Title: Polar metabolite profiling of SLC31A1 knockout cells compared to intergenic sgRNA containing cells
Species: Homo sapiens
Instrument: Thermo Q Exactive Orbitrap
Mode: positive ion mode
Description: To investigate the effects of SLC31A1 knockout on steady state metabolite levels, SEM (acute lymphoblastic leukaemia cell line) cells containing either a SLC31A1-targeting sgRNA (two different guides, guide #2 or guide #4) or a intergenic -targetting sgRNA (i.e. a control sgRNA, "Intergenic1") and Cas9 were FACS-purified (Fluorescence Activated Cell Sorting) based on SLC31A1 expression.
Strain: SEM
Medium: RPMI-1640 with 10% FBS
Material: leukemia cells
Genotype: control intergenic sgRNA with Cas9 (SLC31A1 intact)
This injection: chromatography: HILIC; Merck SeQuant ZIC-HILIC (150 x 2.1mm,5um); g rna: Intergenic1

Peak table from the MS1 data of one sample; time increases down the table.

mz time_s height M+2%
315.082 636 3.6e5 -
439.020 636 3.0e5 -
349.075 636 2.9e5 -
209.003 636 2.4e5 -
305.048 636 2.3e5 -
232.081 637 1.5e6 -
226.056 637 5.5e5 -
359.108 637 2.8e5 -
410.129 638 5.9e5 -
327.082 638 5.1e5 -
226.034 638 4.3e5 -
124.039 638 3.8e5 -
386.071 638 3.6e5 -
140.034 638 3.1e5 -
259.045 638 2.7e5 -
152.034 638 2.2e5 -
244.045 640 2.2e6 -
320.097 640 1.1e6 -
480.134 640 6.0e5 -
307.066 640 4.9e5 -
403.097 640 2.7e5 -
204.050 640 2.3e5 -
139.087 641 1.3e6 -
426.124 641 3.8e5 -
823.928 641 2.9e5 -
257.077 642 3.2e5 -
309.071 642 2.2e5 -
207.061 643 1.9e6 -
263.124 643 1.5e6 -
340.123 643 5.0e5 -
374.119 643 3.2e5 -
389.118 643 2.7e5 -
266.027 643 2.5e5 -
338.076 643 2.3e5 -
271.043 643 2.3e5 -
143.045 644 1.0e6 -
332.097 644 9.1e5 -
146.980 644 4.8e5 -
201.051 644 3.9e5 -
209.056 644 2.6e5 -
146.045 645 2.0e6 -
391.087 645 7.2e5 -
316.113 645 4.8e5 -
382.134 645 4.5e5 -
243.061 645 4.1e5 -
431.079 645 3.2e5 -
333.093 645 2.6e5 -
145.061 647 5.2e5 -
301.053 647 2.7e5 -
199.035 647 2.3e5 -
198.040 648 1.7e6 -
365.118 648 4.0e5 -
706.797 648 3.6e5 -
356.118 648 3.5e5 -
154.014 648 2.3e5 -
706.368 649 1.6e6 -
250.056 649 5.9e5 -
335.073 649 4.9e5 -
180.029 649 2.7e5 -
356.097 649 2.5e5 -
316.066 650 6.2e5 -
221.113 650 5.7e5 -
312.071 650 4.8e5 -
422.129 650 4.5e5 -
466.119 650 2.8e5 -
224.055 650 2.4e5 -
279.159 650 2.2e5 -
209.085 650 2.2e5 -
706.225 651 2.0e6 -
706.081 651 1.9e6 -
244.081 651 4.6e5 -
402.102 651 4.2e5 -
307.113 651 3.3e5 -
468.135 651 2.5e5 -
440.140 651 2.4e5 -
386.129 651 2.4e5 -
361.076 651 2.3e5 -
618.197 652 1.7e6 -
350.108 652 1.6e6 -
296.097 652 1.6e6 -
705.938 652 1.5e6 -
270.061 652 7.8e5 -
618.448 652 7.8e5 -
184.048 652 4.0e5 -
275.037 652 4.0e5 -
395.128 652 3.2e5 -
223.075 652 3.1e5 -
323.108 652 2.7e5 -
305.106 652 2.5e5 -
414.102 652 2.4e5 -
161.056 653 1.4e6 -
292.102 653 1.0e6 -
706.511 653 8.4e5 -
362.108 653 7.6e5 -
231.061 653 7.3e5 -
420.113 653 5.9e5 -
398.129 653 4.9e5 -
823.761 653 3.9e5 -
428.081 653 2.2e5 -
234.061 655 9.8e5 -
